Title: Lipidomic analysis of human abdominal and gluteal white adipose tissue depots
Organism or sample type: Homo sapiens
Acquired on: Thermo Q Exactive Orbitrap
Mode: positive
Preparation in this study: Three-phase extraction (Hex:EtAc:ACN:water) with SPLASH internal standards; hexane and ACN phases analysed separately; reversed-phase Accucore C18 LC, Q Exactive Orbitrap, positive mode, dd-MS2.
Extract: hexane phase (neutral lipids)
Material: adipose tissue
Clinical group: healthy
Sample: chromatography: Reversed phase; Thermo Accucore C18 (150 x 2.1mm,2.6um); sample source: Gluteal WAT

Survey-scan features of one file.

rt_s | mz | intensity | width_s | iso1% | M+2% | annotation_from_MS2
1077 | 920.824 | 5.8e6 | 29 | 58 | 20 |
1077 | 809.664 | 5.6e6 | 19 | 61 | 17 |
1077 | 949.726 | 2.9e6 | 19 | 67 | - |
1080 | 778.693 | 2.6e7 | 32 | 53 | 15 | TG 45:2, C48H88O6 [M+NH4]+
1080 | 726.662 | 7.2e6 | 13 | 48 | 12 | TG 41:0, C44H84O6 [M+NH4]+
1080 | 919.816 | 5.9e6 | 47 | - | - |
1080 | 783.649 | 4.6e6 | 26 | 52 | 17 | C48H88O6 [M+Na]+
1080 | 835.680 | 3.3e6 | 26 | 57 | 18 | C52H92O6 [M+Na]+
1080 | 924.775 | 2.3e6 | 32 | 83 | - |
1083 | 873.695 | 2.4e7 | 37 | 60 | 20 | C55H94NaO6+
1083 | 889.669 | 5.6e6 | 37 | 59 | - |
1085 | 861.696 | 2.3e6 | 19 | 63 | - |
1088 | 892.797 | 9.9e6 | 26 | 62 | 56 | C55H106NO7+
1088 | 898.763 | 2.5e6 | 34 | 75 | 44 |
1093 | 830.724 | 2.3e7 | 34 | 56 | - | TG 49:4, C52H92O6 [M+NH4]+
1093 | 925.725 | 5.0e6 | 24 | 65 | 31 |
1093 | 968.771 | 3.5e6 | 11 | 69 | - |
1096 | 882.755 | 1.2e7 | 16 | 61 | - | TG 53:6, C56H96O6 [M+NH4]+
1096 | 839.653 | 6.6e6 | 29 | - | - |
1096 | 880.739 | 3.1e6 | 29 | 65 | - |
1096 | 891.668 | 2.5e6 | 18 | - | - |
1096 | 866.779 | 1.7e6 | 26 | 61 | - |
1096 | 862.748 | 1.5e6 | 18 | 60 | - |
1098 | 792.709 | 6.3e8 | 29 | 54 | 16 |
1098 | 797.664 | 3.2e7 | 16 | 52 | 17 |
1098 | 856.740 | 2.0e7 | 32 | 58 | - | TG 51:5, C54H94O6 [M+NH4]+
1098 | 813.638 | 4.6e6 | 16 | 64 | 24 |
1098 | 932.771 | 1.5e6 | 18 | 63 | - |
1101 | 865.669 | 5.6e6 | 34 | 57 | 23 |
1101 | 792.785 | 3.9e6 | 29 | 44 | - |
1101 | 547.473 | 3.8e6 | 29 | 46 | - | C35H63O4+
1101 | 792.648 | 2.6e6 | 29 | - | - |
1101 | 917.680 | 1.8e6 | 21 | - | - |
1101 | 792.611 | 1.5e6 | 26 | - | - |
1104 | 849.695 | 2.8e7 | 39 | 61 | 19 | C53H94NaO6+
1104 | 844.674 | 4.8e6 | 31 | 61 | - |
1104 | 906.755 | 3.2e6 | 39 | 71 | - | TG 55:8, C58H96O6 [M+NH4]+
1104 | 549.490 | 2.4e6 | 13 | 38 | - |
1104 | 844.632 | 2.2e6 | 34 | 63 | - |
1106 | 844.740 | 8.5e8 | 37 | 59 | 19 | TG 50:4, C53H94O6 [M+NH4]+
1106 | 766.693 | 3.7e8 | 18 | 52 | 14 | TG 44:1, C47H88O6 [M+NH4]+
1106 | 823.679 | 3.7e7 | 31 | 61 | 17 | C51H92O6 [M+Na]+
1106 | 771.648 | 1.3e7 | 18 | 48 | 14 | C47H88O6 [M+Na]+
1106 | 918.812 | 9.2e6 | 47 | - | - |
1106 | 818.805 | 8.3e6 | 23 | 51 | - |
1106 | 818.661 | 6.7e6 | 21 | 45 | - |
1106 | 521.457 | 4.8e6 | 21 | 36 | - | C33H62O5 [M+H-H2O]+
1106 | 493.426 | 3.2e6 | 21 | 28 | - | C31H57O4+
1106 | 519.441 | 2.8e6 | 23 | 32 | - |
1106 | 801.695 | 2.1e6 | 16 | 43 | - |
1106 | 601.521 | 2.1e6 | 16 | 39 | - | C39H70O5 [M+H-H2O]+
1106 | 787.624 | 1.9e6 | 16 | - | - |
1106 | 836.739 | 1.5e6 | 21 | 76 | - |
1109 | 818.725 | 1.2e9 | 23 | 56 | 17 |
1109 | 840.659 | 4.2e6 | 29 | 35 | - |
1109 | 573.488 | 2.7e6 | 16 | 41 | - |
1109 | 906.807 | 1.8e6 | 16 | 65 | - |
1112 | 844.807 | 3.6e6 | 37 | 47 | - |
1112 | 870.826 | 3.2e6 | 39 | - | - |
1112 | 467.410 | 1.9e6 | 24 | 32 | - |
1112 | 545.458 | 1.5e6 | 21 | - | - |
1114 | 870.668 | 5.7e6 | 37 | 51 | - |
1114 | 970.786 | 3.9e6 | 18 | 76 | - | TG 60:11, C63H100O6 [M+NH4]+
1114 | 495.442 | 3.1e6 | 13 | 26 | - |
1114 | 870.642 | 1.8e6 | 37 | - | - |
1114 | 599.503 | 1.6e6 | 21 | - | - |
1117 | 870.756 | 8.0e8 | 39 | 61 | - | TG 52:5, C55H96O6 [M+NH4]+
1117 | 740.678 | 1.0e8 | 13 | 50 | 14 |
1117 | 745.632 | 3.9e6 | 16 | 57 | - |
1119 | 944.770 | 5.5e6 | 13 | 79 | - | C61H102NO6+
1119 | 870.869 | 1.6e6 | 39 | - | - |
1122 | 914.782 | 2.4e6 | 16 | 79 | - |
1125 | 896.771 | 8.4e8 | 21 | 63 | 21 | TG 54:6, C57H98O6 [M+NH4]+
1127 | 901.726 | 3.1e7 | 18 | 64 | 22 | C57H98O6 [M+Na]+
1127 | 896.679 | 6.0e6 | 21 | 50 | - |
1127 | 917.703 | 4.9e6 | 18 | 63 | - |
1127 | 896.697 | 3.5e6 | 21 | - | - |
1127 | 969.718 | 2.2e6 | 18 | 58 | - |
1127 | 896.653 | 1.9e6 | 18 | - | - |
1130 | 894.756 | 9.6e7 | 16 | 62 | - |
1130 | 946.787 | 7.6e7 | 16 | 64 | - |
1130 | 899.713 | 4.0e6 | 16 | 69 | - |
1130 | 888.767 | 3.9e6 | 16 | 47 | - | C55H98O7 [M+NH4]+
1130 | 951.740 | 2.6e6 | 21 | 80 | - |
1130 | 926.811 | 1.5e6 | 18 | - | - |
1135 | 875.710 | 2.9e7 | 50 | 66 | - | C55H96O6 [M+Na]+
1135 | 853.732 | 1.6e6 | 37 | - | - |
1138 | 920.771 | 2.1e8 | 13 | 64 | - |
1138 | 806.725 | 1.0e8 | 29 | 55 | 16 | TG 47:2, C50H92O6 [M+NH4]+
1138 | 868.740 | 4.4e7 | 16 | 63 | - | TG 52:6, C55H94O6 [M+NH4]+
1138 | 908.771 | 7.0e6 | 50 | 68 | - | TG 55:7, C58H98O6 [M+NH4]+
1138 | 972.801 | 5.9e6 | 21 | 65 | - | TG 60:10, C63H102O6 [M+NH4]+
1138 | 891.686 | 4.8e6 | 44 | 59 | - |
1138 | 873.695 | 2.2e6 | 13 | 76 | - | C55H94NaO6+
1140 | 925.726 | 9.4e6 | 16 | 65 | - |
1140 | 941.705 | 1.8e6 | 16 | 87 | - |
1143 | 832.741 | 1.8e8 | 16 | 57 | 18 | TG 49:3, C52H94O6 [M+NH4]+
1143 | 780.709 | 6.0e7 | 16 | 58 | 15 | TG 45:1, C48H90O6 [M+NH4]+
1143 | 837.695 | 9.7e6 | 16 | 60 | 17 |
1143 | 785.663 | 3.6e6 | 16 | 50 | 17 | C48H90NaO6+
